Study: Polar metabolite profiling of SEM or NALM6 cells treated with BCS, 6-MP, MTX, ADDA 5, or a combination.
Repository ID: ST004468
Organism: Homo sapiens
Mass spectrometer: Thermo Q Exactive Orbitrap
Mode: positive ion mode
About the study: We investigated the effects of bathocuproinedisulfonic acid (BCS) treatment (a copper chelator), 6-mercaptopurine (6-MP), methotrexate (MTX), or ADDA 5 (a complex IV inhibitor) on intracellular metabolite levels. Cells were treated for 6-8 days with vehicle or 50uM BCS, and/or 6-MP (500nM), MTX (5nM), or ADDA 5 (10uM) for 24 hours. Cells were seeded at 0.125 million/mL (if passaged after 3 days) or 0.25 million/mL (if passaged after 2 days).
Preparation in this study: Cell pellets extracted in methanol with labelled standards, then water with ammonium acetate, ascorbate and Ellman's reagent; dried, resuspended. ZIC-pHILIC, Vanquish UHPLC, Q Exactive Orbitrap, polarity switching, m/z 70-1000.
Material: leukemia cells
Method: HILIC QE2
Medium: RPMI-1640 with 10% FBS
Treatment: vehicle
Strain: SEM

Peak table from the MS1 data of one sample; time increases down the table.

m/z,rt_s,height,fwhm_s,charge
283.092,379,2.9e5,13,-
210.061,379,2.7e5,12,-
556.031,379,2.3e5,19,-
104.059,379,1.8e5,35,-
193.054,379,1.6e5,21,-
85.040,384,1.7e6,6,-
123.079,384,1.4e6,6,-
149.082,384,1.4e6,7,-
99.055,384,1.2e6,6,-
153.077,384,8.6e5,7,-
98.074,384,2.1e5,13,-
219.135,384,1.3e5,6,-
294.081,387,5.7e5,9,-
428.083,387,4.6e5,6,-
276.071,387,4.5e5,28,-
240.050,387,3.5e5,6,-
73.076,387,2.7e5,12,-
410.073,387,2.6e5,16,-
130.159,387,2.4e5,18,-
258.061,387,2.3e5,31,-
84.044,388,1.6e6,9,-
131.082,388,1.4e6,9,-
143.082,388,1.2e6,16,-
119.082,388,1.1e6,19,-
148.060,388,8.3e5,9,-
160.060,388,6.9e5,9,-
74.060,388,5.5e5,31,-
160.080,388,4.5e5,15,-
217.045,388,2.3e5,15,-
214.082,388,1.8e5,15,-
210.061,388,1.8e5,24,-
272.087,388,1.6e5,34,-
230.102,388,1.3e5,24,-
319.065,389,1.4e6,15,1
123.055,389,1.1e6,12,-
189.087,389,7.9e5,16,-
460.042,389,7.2e5,27,1
317.097,389,7.2e5,15,1
111.055,389,6.7e5,15,-
438.123,389,5.3e5,15,-
233.077,389,5.2e5,29,-
154.050,389,4.8e5,15,-
516.037,389,3.9e5,9,-
289.055,389,3.2e5,29,-
349.123,389,2.6e5,15,-
264.107,389,2.2e5,15,-
273.108,389,1.9e5,44,-
190.050,389,1.5e5,60,-
203.055,389,1.3e5,24,-
140.071,389,1.3e5,28,-
181.061,389,1.3e5,114,-
262.092,391,1.7e6,15,-
814.932,391,1.6e6,28,1
445.108,391,9.4e5,27,1
212.055,391,7.4e5,15,-
184.108,391,7.4e5,50,-
186.076,391,6.8e5,15,-
331.113,391,4.5e5,34,-
760.583,391,4.5e5,29,-
136.062,391,4.3e5,32,-
187.071,391,4.1e5,28,-
156.066,391,3.6e5,32,-
788.614,391,3.5e5,29,-
178.050,391,3.1e5,16,-
199.071,391,2.6e5,27,-
341.047,391,2.6e5,27,-
557.118,391,2.4e5,13,-
286.103,391,2.2e5,16,-
340.113,391,2.1e5,15,-
194.045,391,2.0e5,16,-
197.045,391,1.9e5,15,-
285.094,391,1.9e5,35,-
167.045,391,1.6e5,16,-
373.280,391,1.6e5,22,-
128.071,391,1.6e5,15,-
459.070,391,1.4e5,21,-
196.072,391,1.4e5,12,-
165.087,391,1.3e5,27,-
137.082,394,1.6e6,6,-
126.102,394,1.3e6,6,-
99.055,394,9.1e5,6,-
178.109,394,9.0e5,6,-
196.119,394,7.4e5,12,-
153.077,394,6.4e5,7,-
125.082,394,6.3e5,6,-
148.087,394,2.2e5,9,-
263.095,395,2.2e5,18,-
721.505,395,1.9e5,32,-
135.080,395,1.4e5,7,-
461.358,395,1.4e5,44,-
100.112,397,9.5e5,15,-
177.087,397,3.1e5,21,-
102.128,397,2.0e5,30,-
128.143,397,1.4e5,25,-
163.098,400,1.5e6,4,-
137.082,400,1.4e6,6,-
151.098,400,1.3e6,6,-
126.102,400,1.2e6,6,-
112.087,400,1.1e6,6,-
153.113,400,7.0e5,6,-
